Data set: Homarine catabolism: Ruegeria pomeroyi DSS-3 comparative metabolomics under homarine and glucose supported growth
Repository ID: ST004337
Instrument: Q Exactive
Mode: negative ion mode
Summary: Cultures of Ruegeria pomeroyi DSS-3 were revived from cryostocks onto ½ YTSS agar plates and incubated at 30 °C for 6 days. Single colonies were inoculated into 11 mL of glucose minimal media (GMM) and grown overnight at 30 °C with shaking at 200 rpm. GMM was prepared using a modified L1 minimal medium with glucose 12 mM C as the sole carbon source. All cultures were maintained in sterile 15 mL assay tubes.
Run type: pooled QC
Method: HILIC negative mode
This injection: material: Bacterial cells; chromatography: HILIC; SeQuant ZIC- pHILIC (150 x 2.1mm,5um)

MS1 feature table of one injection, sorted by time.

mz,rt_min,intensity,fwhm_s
100.984,14.77,1.0e5,90
83.024,14.77,3.6e5,16
145.051,14.77,1.4e5,2
123.055,14.77,8.4e4,27
122.035,14.77,7.1e4,5
61.017,14.77,1.2e5,2
61.016,14.78,1.2e5,5
98.948,14.79,1.1e5,16
98.955,14.79,7.0e4,17
95.979,14.80,2.4e5,7
101.059,14.80,7.5e4,12
173.957,14.80,6.7e4,87
96.968,14.80,2.4e5,76
175.024,14.81,1.4e5,9
214.081,14.84,6.4e4,2
61.017,14.84,1.8e5,1
117.927,14.84,1.6e5,15
90.970,14.86,2.1e5,2
92.049,14.86,6.3e4,65
81.045,14.88,3.2e5,5
91.029,14.88,1.6e5,6
95.979,14.89,2.2e5,5
61.017,14.89,2.2e5,4
211.912,14.90,6.9e4,3
61.017,14.90,2.1e5,1
166.053,14.90,9.2e4,236
122.966,14.92,6.3e4,30
61.017,14.94,1.1e5,2
122.035,14.94,6.0e4,8
101.059,14.96,7.0e4,5
61.017,15.00,1.2e5,2
61.017,15.01,1.8e5,2
154.946,15.01,1.8e5,187
90.970,15.01,2.4e5,8
75.007,15.02,1.9e5,14
95.024,15.04,6.5e4,25
115.075,15.04,1.1e5,125
61.016,15.04,8.4e4,2
61.017,15.04,7.5e4,1
122.035,15.04,5.8e4,6
95.979,15.05,2.3e5,16
98.023,15.06,1.4e5,13
85.998,15.07,3.5e5,1
118.941,15.07,3.2e5,17
66.008,15.07,2.7e5,1
216.909,15.07,1.7e5,2
174.936,15.07,9.7e4,1
97.958,15.07,9.7e4,1
98.963,15.07,9.5e4,1
196.885,15.07,6.1e4,2
101.059,15.09,7.0e4,12
80.964,15.10,1.3e5,20
96.976,15.10,1.4e5,3
61.017,15.11,1.9e5,1
61.017,15.11,1.3e5,2
171.067,15.12,8.4e4,6
132.056,15.12,2.6e5,15
91.029,15.12,2.2e5,14
145.051,15.12,1.8e5,5
136.050,15.12,1.2e5,6
134.035,15.12,8.8e4,8
123.055,15.12,8.6e4,55
122.035,15.12,7.8e4,2
130.040,15.12,7.8e4,10
214.080,15.12,7.0e4,8
157.051,15.12,6.7e4,8
107.043,15.12,6.2e4,6
122.035,15.15,6.0e4,3
61.017,15.16,1.1e5,1
81.045,15.18,3.4e5,31
61.017,15.18,1.4e5,1
61.017,15.18,8.2e4,5
110.035,15.19,7.0e4,37
313.931,15.21,7.1e4,96
117.927,15.22,1.6e5,11
61.017,15.25,1.4e5,2
91.029,15.25,1.9e5,6
90.970,15.25,2.3e5,15
95.979,15.27,2.1e5,11
61.016,15.28,1.7e5,1
122.035,15.29,7.2e4,4
75.007,15.30,1.7e5,18
61.001,15.30,6.1e4,3
61.017,15.30,1.5e5,2
117.927,15.31,1.7e5,9
214.080,15.31,8.4e4,22
98.023,15.32,1.2e5,9
122.035,15.32,9.7e4,4
61.017,15.33,1.5e5,3
61.000,15.33,8.3e4,5
96.976,15.33,1.3e5,15
101.059,15.35,6.6e4,27
214.081,15.36,7.7e4,1
61.017,15.36,1.3e5,1
98.948,15.37,1.1e5,123
122.035,15.39,6.0e4,1
61.017,15.42,1.6e5,1
96.976,15.44,1.4e5,7
81.045,15.44,3.5e5,5
91.029,15.44,2.8e5,15
82.029,15.44,1.5e5,36
122.035,15.44,9.5e4,8
107.024,15.44,9.0e4,2
66.008,15.44,8.7e4,1
124.050,15.44,7.5e4,17
133.051,15.44,7.4e4,5
88.003,15.44,6.1e4,17
147.067,15.44,6.1e4,4
90.970,15.45,2.3e5,5
61.016,15.47,1.0e5,3
214.081,15.48,7.2e4,3
90.970,15.48,2.3e5,2
61.016,15.51,1.2e5,1
61.017,15.52,1.4e5,1
61.017,15.53,1.8e5,2
90.970,15.53,2.5e5,2
96.976,15.55,1.4e5,29
109.039,15.57,3.5e5,3
122.035,15.57,7.7e4,1
90.970,15.57,2.3e5,7
81.045,15.61,3.2e5,7
61.017,15.61,9.0e4,3
214.080,15.61,8.0e4,30
61.017,15.61,1.7e5,2
75.007,15.61,1.6e5,10
81.045,15.64,3.1e5,9
122.035,15.64,7.7e4,5
101.059,15.66,5.6e4,2
194.939,15.67,7.0e4,126
61.016,15.67,1.8e5,1
124.050,15.67,6.3e4,9
61.017,15.68,1.8e5,2
109.039,15.69,3.1e5,11
122.035,15.69,7.1e4,5
111.055,15.69,5.6e4,34
91.029,15.69,1.8e5,1
101.059,15.73,6.3e4,13
90.970,15.74,2.4e5,6
61.017,15.75,1.2e5,2
61.017,15.77,2.1e5,2
117.927,15.79,1.6e5,13
61.017,15.79,1.5e5,4
90.970,15.80,2.5e5,4
78.958,15.80,6.7e4,16
123.055,15.80,6.6e4,1
124.050,15.81,5.8e4,8
80.964,15.81,1.3e5,37
90.970,15.85,2.4e5,2
96.968,15.87,1.6e5,2
95.979,15.88,1.8e5,2
90.970,15.88,2.5e5,2
78.958,15.89,6.8e4,2
96.968,15.89,1.8e5,20
95.979,15.89,1.6e5,3
83.024,15.89,3.6e5,10
91.029,15.89,1.9e5,16
136.050,15.89,9.1e4,11
81.045,15.91,2.9e5,9
90.970,15.92,2.4e5,2
61.017,15.93,1.6e5,1
101.059,15.93,6.5e4,7
61.017,15.95,1.9e5,2
81.044,15.96,3.0e5,3
95.979,15.97,1.7e5,5
132.056,15.97,2.0e5,2
91.029,15.98,2.1e5,5
98.023,15.98,1.4e5,17
122.035,15.98,8.9e4,2
66.008,15.98,5.9e4,1
65.997,15.98,5.6e4,5
81.044,15.98,3.0e5,4
61.017,16.00,1.4e5,1
122.966,16.01,7.9e4,184
61.017,16.01,7.0e4,2
95.979,16.04,1.7e5,5
122.035,16.04,7.8e4,5
81.045,16.05,2.8e5,2
61.017,16.05,1.2e5,2
90.970,16.06,2.6e5,10
214.080,16.08,8.4e4,19
61.016,16.09,8.9e4,1
61.017,16.10,2.0e5,2
81.044,16.11,3.0e5,3
90.970,16.11,2.5e5,2
95.979,16.11,1.5e5,1
75.007,16.11,1.7e5,29
61.017,16.13,9.4e4,3
78.958,16.13,6.2e4,81
117.927,16.14,1.6e5,25
100.984,16.15,1.0e5,65
81.045,16.16,3.1e5,15
214.081,16.16,7.6e4,4
61.017,16.17,1.3e5,3
132.056,16.17,2.4e5,13
91.029,16.17,2.1e5,17
122.035,16.17,7.5e4,4
95.979,16.18,1.7e5,4
105.988,16.18,6.8e4,107
90.970,16.19,2.6e5,7
95.979,16.20,1.8e5,7
